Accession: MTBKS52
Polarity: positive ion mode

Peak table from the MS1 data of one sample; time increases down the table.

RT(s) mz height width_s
215 438.189 5.4e1 3
215 293.116 6.6e1 3
216 1215.207 8.6e1 2
216 1743.445 6.3e1 2
216 1184.272 5.2e1 2
216 597.143 4.9e1 2
216 1796.333 2.0e1 3
217 608.102 7.7e1 3
217 680.058 3.6e1 3
217 619.111 3.0e1 4
217 427.156 4.0e1 2
217 582.549 2.7e1 4
218 438.187 7.5e1 2
218 130.160 3.6e1 3
219 728.220 3.2e1 4
219 727.201 6.7e1 5
219 130.966 4.1e1 34
219 141.957 2.3e1 4
220 444.209 4.2e1 3
220 141.960 2.9e1 16
221 263.142 2.5e1 2
221 487.897 2.7e1 3
222 147.046 5.1e1 3
223 401.161 7.4e1 3
223 603.129 4.6e1 3
224 743.194 9.1e1 3
224 186.952 2.3e1 6
224 128.951 3.9e1 55
224 113.966 3.7e1 4
226 353.090 2.6e1 3
227 452.165 6.6e1 4
227 605.139 2.7e1 6
228 1739.431 4.9e1 3
228 1794.364 4.7e1 5
228 1796.362 4.6e1 6
228 1763.424 4.6e1 3
228 607.601 7.7e1 6
228 680.065 5.7e1 6
228 1774.424 3.9e1 3
228 598.150 2.4e1 3
229 635.067 6.3e1 6
229 681.072 5.6e1 4
229 338.548 2.9e1 3
229 604.136 7.5e1 4
229 609.112 3.5e1 3
229 380.216 2.0e1 3
230 158.960 4.5e1 4
230 728.214 3.1e1 3
231 608.102 9.3e1 6
231 408.175 8.5e1 3
231 473.246 3.3e1 3
231 924.119 2.6e1 4
231 986.293 2.1e1 7
231 409.181 5.3e1 4
231 609.606 2.2e1 5
232 634.055 6.8e1 7
232 629.132 2.2e1 4
232 1726.430 5.6e1 2
232 1199.218 4.9e1 3
232 423.151 2.9e1 4
233 422.154 8.2e1 3
233 588.131 4.2e1 4
233 592.108 3.8e1 2
233 773.221 2.1e1 4
234 328.032 2.7e1 3
234 723.085 6.7e1 3
234 757.194 5.9e1 3
234 463.176 2.4e1 3
234 1228.222 2.4e1 4
235 1833.468 6.1e1 2
235 385.125 5.4e1 4
235 649.114 3.6e1 5
235 448.101 2.3e1 3
236 1243.291 9.3e1 3
236 1277.215 4.1e1 3
236 411.199 3.8e1 5
236 1884.376 2.7e1 3
236 659.142 2.3e1 4
236 627.150 6.1e1 4
237 787.205 7.2e1 3
238 113.964 4.6e1 8
239 291.175 9.7e1 3
239 158.962 7.3e1 9
240 355.063 4.1e1 4
240 207.137 4.4e1 3
240 632.627 2.7e1 3
241 371.209 2.1e1 2
242 209.152 7.7e1 4
242 227.162 3.4e1 3
242 263.139 2.6e1 4
243 272.114 4.5e1 4
243 416.227 3.3e1 3
243 1184.222 6.1e1 3
243 618.061 6.0e1 3
243 592.107 6.0e1 3
244 445.108 5.1e1 3
244 619.076 4.4e1 4
244 1977.017 4.3e1 3
244 708.055 2.7e1 6
244 566.995 8.4e1 4
